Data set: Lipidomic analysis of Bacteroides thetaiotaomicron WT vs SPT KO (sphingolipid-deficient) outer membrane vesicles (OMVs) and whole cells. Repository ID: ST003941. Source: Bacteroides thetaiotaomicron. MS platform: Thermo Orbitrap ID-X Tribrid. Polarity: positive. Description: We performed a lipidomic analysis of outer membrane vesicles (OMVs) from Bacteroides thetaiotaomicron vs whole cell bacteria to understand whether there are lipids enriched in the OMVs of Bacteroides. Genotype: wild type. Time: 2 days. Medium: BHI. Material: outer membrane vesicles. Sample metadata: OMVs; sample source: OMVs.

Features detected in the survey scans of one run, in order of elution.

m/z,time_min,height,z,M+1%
450.874,8.65,7.0e4,-,-
591.438,8.67,1.3e5,-,-
488.849,8.67,7.4e4,-,-
538.514,8.68,3.7e5,-,-
692.523,8.68,3.2e5,1,34
704.523,8.68,2.1e5,-,-
311.258,8.68,1.7e5,-,-
721.586,8.68,1.5e5,1,36
666.811,8.68,1.2e5,-,-
484.856,8.68,1.2e5,-,-
988.893,8.68,1.1e5,-,-
458.348,8.68,8.8e4,-,-
577.338,8.68,8.6e4,-,-
652.132,8.68,8.2e4,-,-
274.975,8.68,7.7e4,-,-
306.893,8.68,7.4e4,-,-
304.285,8.68,6.8e4,-,-
480.851,8.68,5.7e4,-,-
1111.992,8.68,3.5e5,1,88
281.295,8.68,2.8e5,-,-
677.409,8.68,2.0e5,-,-
1085.977,8.68,1.9e5,1,56
478.839,8.68,1.3e5,-,-
696.650,8.68,1.2e5,-,-
697.654,8.68,1.1e5,-,-
518.854,8.68,8.1e4,-,-
546.826,8.68,7.5e4,-,-
364.918,8.68,7.5e4,-,-
538.827,8.68,7.4e4,-,-
516.822,8.68,6.7e4,-,-
332.316,8.68,6.1e4,-,-
422.835,8.68,5.6e4,-,-
313.911,8.68,5.4e4,-,-
352.925,8.69,2.0e5,-,-
621.488,8.69,1.4e5,-,-
464.823,8.69,1.3e5,-,-
420.912,8.69,1.2e5,-,-
456.317,8.69,1.1e5,-,-
488.899,8.69,1.1e5,-,-
598.825,8.69,1.0e5,-,-
282.299,8.69,1.0e5,-,-
402.853,8.69,9.7e4,-,-
533.680,8.69,9.3e4,-,-
955.843,8.69,8.9e4,-,-
536.854,8.69,8.8e4,-,-
432.895,8.69,8.6e4,-,-
299.306,8.69,8.6e4,-,-
626.798,8.69,8.5e4,-,-
610.624,8.69,8.0e4,-,-
434.882,8.69,7.4e4,-,-
553.483,8.69,7.4e4,-,-
202.934,8.69,7.3e4,-,-
541.434,8.69,7.1e4,-,-
991.840,8.69,7.1e4,-,-
564.826,8.69,6.9e4,-,-
929.617,8.69,6.9e4,-,-
673.455,8.69,6.6e4,-,-
230.907,8.69,6.2e4,-,-
324.952,8.69,5.9e4,-,-
568.577,8.70,9.4e4,-,-
260.959,8.70,9.1e4,-,-
256.964,8.70,6.2e4,-,-
496.840,8.70,5.7e4,-,-
672.454,8.71,1.1e5,-,-
485.857,8.71,6.4e4,-,-
248.966,8.72,6.0e4,-,-
585.449,8.74,2.7e5,1,41
1125.924,8.74,5.7e4,1,62
563.490,8.74,7.5e4,-,-
1115.940,8.75,9.5e4,1,86
615.460,8.75,8.0e4,1,51
530.465,8.75,5.7e4,-,-
473.399,8.75,5.2e4,-,-
1089.925,8.75,8.1e4,1,83
850.252,8.76,1.8e5,1,81
604.530,8.76,1.7e5,1,41
734.570,8.77,8.4e4,1,49
631.452,8.77,7.8e4,1,50
995.789,8.77,7.4e4,-,-
814.604,8.77,5.5e4,1,38
1149.961,8.77,1.4e5,1,75
693.423,8.77,1.1e5,1,35
639.451,8.77,1.0e5,1,49
625.435,8.78,1.7e5,1,42
549.536,8.78,1.7e5,1,52
707.439,8.78,6.8e4,1,47
761.410,8.78,6.2e4,-,-
996.792,8.79,6.1e4,1,39
313.274,8.79,3.5e5,1,23
285.242,8.79,2.9e5,1,18
452.365,8.79,9.8e4,-,-
712.572,8.81,1.7e5,1,50
529.462,8.81,1.6e5,-,-
569.454,8.82,2.3e5,1,44
673.496,8.83,6.1e4,1,57
681.528,8.85,6.3e4,1,40
456.864,8.85,6.3e4,-,-
585.532,8.87,2.9e5,1,35
443.304,8.87,1.2e5,-,-
512.483,8.87,8.8e4,1,42
450.873,8.87,8.0e4,-,-
672.541,8.87,5.8e4,-,-
477.446,8.87,8.0e4,1,41
601.481,8.89,7.9e4,1,43
658.562,8.90,2.7e5,1,42
760.586,8.91,8.3e4,1,42
623.501,8.91,5.5e4,-,-
718.538,8.91,3.3e5,1,41
738.588,8.92,1.3e5,1,47
609.604,8.93,2.4e5,1,39
455.313,8.93,2.4e5,-,-
624.629,8.93,5.9e4,-,-
457.272,8.94,1.1e5,1,33
991.842,8.94,5.2e4,1,73
549.488,8.95,2.1e5,1,36
706.538,8.95,2.1e5,1,50
639.496,8.95,5.8e4,1,43
700.235,8.95,1.5e5,1,64
798.646,8.97,9.1e4,1,54
605.455,8.97,5.2e4,-,-
1143.972,8.99,2.4e5,1,79
1117.956,8.99,7.4e4,1,77
1007.789,8.99,5.9e4,1,67
327.289,8.99,1.6e5,1,21
285.242,8.99,1.4e5,1,20
768.635,8.99,6.8e4,1,73
577.507,9.00,7.9e4,1,51
790.249,9.00,7.0e4,1,66
494.866,9.00,6.6e4,-,-
634.541,9.00,5.2e4,-,-
1009.804,9.01,7.9e4,1,77
639.451,9.02,2.1e5,1,41
707.439,9.02,1.3e5,1,40
721.454,9.02,9.6e4,1,36
1128.022,9.02,8.1e4,-,-
811.398,9.02,6.4e4,-,-
662.458,9.02,5.4e4,-,-
653.467,9.02,1.2e5,1,48
645.468,9.02,8.9e4,1,63
613.552,9.02,8.6e4,-,-
1218.009,9.02,7.1e4,1,90
1127.016,9.02,6.5e4,-,-
586.540,9.02,5.2e4,-,-
936.750,9.03,6.5e4,1,67
641.535,9.05,7.8e4,1,45
669.567,9.05,6.0e4,1,36
709.559,9.06,1.2e5,1,46
786.601,9.06,8.0e4,1,52
341.305,9.06,5.1e4,-,-
768.635,9.08,1.5e5,1,57
575.504,9.08,7.8e4,1,48
824.662,9.08,7.5e4,1,56
510.855,9.10,6.5e4,-,-
794.651,9.10,2.4e5,1,60
691.425,9.11,6.5e4,-,-
469.329,9.11,5.4e4,-,-
610.541,9.12,3.1e5,1,48
282.204,9.12,1.3e5,-,-
554.463,9.12,5.1e4,-,-
563.504,9.12,6.0e4,-,-
452.870,9.13,1.9e5,-,-
859.606,9.13,8.4e4,-,-
612.432,9.14,7.2e4,-,-
366.882,9.14,6.8e4,-,-
372.907,9.14,6.7e4,-,-
226.180,9.14,6.0e4,-,-
442.868,9.15,1.7e5,-,-
598.540,9.16,2.4e5,1,55
428.852,9.16,2.1e5,-,-
346.908,9.16,2.1e5,-,-
234.950,9.16,1.8e5,-,-
284.937,9.16,1.1e5,-,-
550.217,9.16,1.1e5,-,-
1142.039,9.16,2.7e5,1,78
324.893,9.16,2.7e5,-,-
649.519,9.16,2.7e5,-,-
454.867,9.16,1.9e5,-,-
547.556,9.16,1.8e5,-,-
414.895,9.16,1.7e5,-,-
1168.055,9.16,1.6e5,-,-
983.873,9.16,1.4e5,-,-
471.842,9.16,1.1e5,-,-
281.295,9.17,2.9e5,-,-
270.921,9.17,2.7e5,-,-
309.327,9.17,2.4e5,-,-
327.337,9.17,1.8e5,-,-
380.897,9.17,1.8e5,-,-
482.405,9.17,1.7e5,-,-
596.609,9.17,1.7e5,-,-
640.814,9.17,1.3e5,-,-
516.822,9.17,1.3e5,-,-
374.880,9.17,1.2e5,-,-
414.322,9.17,8.5e4,-,-
406.896,9.17,2.0e5,-,-
298.894,9.17,1.4e5,-,-
569.775,9.17,1.2e5,-,-
561.405,9.17,1.2e5,-,-
544.853,9.17,9.3e4,-,-
338.909,9.18,3.6e5,-,-
474.884,9.19,1.4e5,-,-
485.857,9.19,6.8e4,-,-
794.651,9.19,1.9e5,1,46
348.881,9.19,8.2e4,-,-
590.534,9.20,1.2e5,-,-
966.813,9.20,7.7e4,1,72
608.473,9.21,1.4e5,-,-
653.467,9.21,1.7e5,-,-
565.546,9.21,1.3e5,-,-
1117.011,9.21,1.1e5,-,-
667.482,9.21,1.0e5,-,-
1078.974,9.21,1.0e5,1,52
549.532,9.21,7.9e4,-,-
219.176,9.21,7.1e4,-,-
971.768,9.22,4.0e5,1,59
1009.804,9.22,3.4e5,1,74
589.531,9.22,2.9e5,-,-
1083.930,9.22,2.7e5,1,87
721.454,9.22,9.8e4,1,45
735.470,9.22,6.6e4,1,44
607.470,9.23,3.4e5,-,-
562.520,9.23,9.5e4,1,42
1210.951,9.25,2.1e5,1,74
313.274,9.25,1.7e5,1,25
641.512,9.25,9.7e4,1,44
607.391,9.25,6.3e4,-,-
1228.013,9.26,4.0e5,1,93
1215.906,9.26,3.9e5,1,83
577.567,9.26,2.1e5,1,54
1347.883,9.26,2.0e5,1,89
1249.995,9.26,1.9e5,1,90
747.407,9.26,6.2e4,-,-
636.556,9.26,5.8e4,-,-
694.496,9.26,5.8e4,1,40
1342.927,9.26,3.5e5,1,93
701.410,9.26,3.0e5,1,44
1103.744,9.26,1.6e5,1,77
1098.789,9.26,7.4e4,1,91
709.559,9.29,8.8e4,1,50
924.270,9.31,1.8e5,1,77
551.444,9.31,7.4e4,1,39
589.357,9.32,5.2e4,1,41
529.462,9.32,1.8e5,1,34
614.567,9.33,1.1e5,1,22
595.406,9.35,9.3e4,-,-
537.395,9.35,5.5e4,-,-
612.433,9.36,1.8e5,1,47
577.396,9.37,6.1e4,-,-
619.386,9.38,1.0e5,-,-
609.422,9.38,5.9e4,-,-
577.519,9.39,1.7e5,1,41
637.636,9.39,1.6e5,1,44
670.570,9.40,5.4e4,-,-
704.617,9.40,7.6e4,1,48
633.486,9.42,6.0e4,1,52
1035.820,9.42,5.1e4,1,88
293.175,9.44,5.4e4,-,-
916.745,9.46,6.3e4,1,57
313.274,9.46,1.5e5,-,-
581.435,9.46,5.3e4,-,-
621.486,9.47,2.3e5,1,38
1188.034,9.47,2.3e5,1,71
327.289,9.47,1.6e5,1,20
603.417,9.47,1.5e5,1,46
1135.982,9.47,9.9e4,1,83
583.530,9.47,9.4e4,1,50
598.462,9.47,5.7e4,-,-
1023.820,9.47,2.4e5,1,74
341.305,9.47,1.2e5,1,19
299.258,9.47,9.8e4,-,-
651.556,9.47,5.3e4,-,-
669.567,9.48,1.1e5,-,-
860.610,9.48,5.3e4,-,-
859.606,9.50,7.6e4,-,-
603.535,9.51,6.9e4,-,-
660.401,9.52,5.0e4,-,-
633.362,9.53,5.7e4,1,47
774.253,9.53,1.2e5,1,63
654.443,9.53,7.6e4,-,-
469.329,9.53,5.8e4,1,37
304.285,9.53,5.1e4,-,-
638.572,9.54,2.2e5,1,50
659.399,9.54,1.2e5,-,-
969.206,9.56,6.7e4,3,121
864.267,9.56,6.2e4,1,85
352.925,9.59,1.8e5,-,-
624.640,9.59,1.2e5,-,-
420.912,9.59,1.1e5,-,-
334.865,9.59,1.1e5,-,-
572.825,9.59,8.6e4,-,-
416.868,9.59,7.3e4,-,-
444.841,9.59,7.1e4,-,-
445.842,9.59,5.8e4,-,-
309.327,9.59,2.1e5,-,-
1256.044,9.59,1.5e5,1,77
1146.049,9.59,1.5e5,1,82
470.840,9.59,1.4e5,-,-
1011.906,9.59,1.4e5,-,-
510.855,9.59,1.3e5,-,-
292.877,9.59,9.3e4,-,-
538.828,9.59,9.0e4,-,-
638.656,9.59,8.9e4,-,-
598.123,9.59,8.8e4,-,-
424.364,9.59,8.3e4,-,-
237.164,9.59,8.2e4,-,-
520.827,9.59,8.0e4,-,-
356.352,9.59,7.7e4,-,-
502.856,9.59,7.7e4,-,-
552.843,9.59,7.1e4,-,-
272.295,9.59,7.0e4,-,-
448.834,9.59,7.0e4,-,-
589.123,9.59,6.2e4,-,-
316.953,9.60,1.1e5,-,-
312.910,9.60,1.1e5,-,-
677.550,9.60,9.8e4,-,-
666.687,9.60,9.6e4,-,-
447.347,9.60,9.0e4,-,-
464.823,9.60,8.6e4,-,-
512.415,9.60,6.4e4,-,-
516.871,9.60,6.1e4,-,-
275.164,9.60,5.9e4,-,-
756.756,9.60,5.6e4,-,-
652.796,9.61,1.2e5,-,-
402.853,9.61,9.3e4,-,-
532.811,9.61,7.8e4,-,-
600.798,9.61,6.8e4,-,-
310.914,9.61,5.1e4,-,-
640.551,9.61,2.0e5,-,-
645.507,9.61,1.1e5,-,-
646.510,9.61,7.5e4,-,-
1212.118,9.62,1.4e5,1,102
504.838,9.62,8.8e4,-,-
688.622,9.62,6.4e4,-,-
681.484,9.62,5.2e4,-,-
631.527,9.63,5.2e4,-,-
628.551,9.64,1.0e5,1,57
327.290,9.64,9.9e4,-,-
1037.836,9.64,7.5e4,-,-
633.507,9.64,7.4e4,1,61
1119.722,9.66,8.8e4,1,74
717.387,9.66,2.7e5,1,43
623.368,9.66,9.2e4,1,41
579.535,9.67,2.5e5,1,37
473.433,9.70,9.6e4,1,27
971.768,9.71,5.3e4,1,70
787.669,9.72,8.2e4,1,68
714.625,9.73,1.7e5,1,58
969.206,9.73,1.1e5,3,147
654.567,9.74,7.3e4,1,34
998.289,9.78,1.4e5,1,99
959.202,9.78,6.5e4,3,158
603.533,9.78,7.3e4,1,40
605.551,9.79,8.4e4,1,42
624.236,9.80,1.2e5,1,50
629.596,9.80,2.6e5,1,40
922.771,9.80,6.6e4,1,66
732.648,9.81,1.1e5,1,56
644.596,9.82,1.1e5,1,41
640.588,9.83,3.2e5,1,43
643.611,9.84,8.7e4,1,33
621.629,9.84,2.3e5,1,42
549.464,9.86,2.4e5,1,39
633.543,9.87,3.6e5,1,43
628.588,9.87,1.2e5,-,-
670.611,9.88,1.4e5,1,50
629.548,9.89,8.8e4,1,53
487.449,9.92,9.3e4,-,-
801.685,9.92,6.5e4,1,66
969.549,9.93,1.2e5,3,183
971.201,9.93,9.8e4,3,209
750.451,9.94,6.8e4,-,-
742.614,9.95,5.7e4,-,-
631.404,9.98,1.6e5,1,44
690.637,9.98,9.0e4,1,45
749.449,9.99,1.1e5,-,-
679.683,10.00,6.6e4,1,45
609.422,10.00,5.6e4,-,-
673.538,10.01,2.8e5,1,42
668.583,10.02,3.2e5,1,37
716.653,10.02,9.0e4,1,45
658.611,10.02,7.8e4,1,53
656.583,10.03,1.9e5,1,48
661.538,10.03,1.5e5,1,49
563.480,10.03,5.4e4,1,47
513.464,10.03,5.4e4,-,-
848.272,10.04,1.0e5,1,78
938.286,10.05,8.5e4,1,59
607.566,10.05,1.5e5,1,46
642.603,10.06,1.2e5,-,-
815.701,10.11,9.1e4,1,56
760.679,10.12,6.9e4,1,50
687.554,10.13,1.3e5,1,39
501.464,10.13,1.7e5,1,31
682.598,10.13,1.3e5,1,39
479.482,10.14,7.7e4,1,40
647.381,10.15,6.3e4,1,51
534.326,10.15,9.4e4,2,94
1067.645,10.15,8.9e4,1,64
704.653,10.16,8.8e4,1,38
631.564,10.17,6.3e4,1,41
1073.309,10.19,1.5e5,1,74
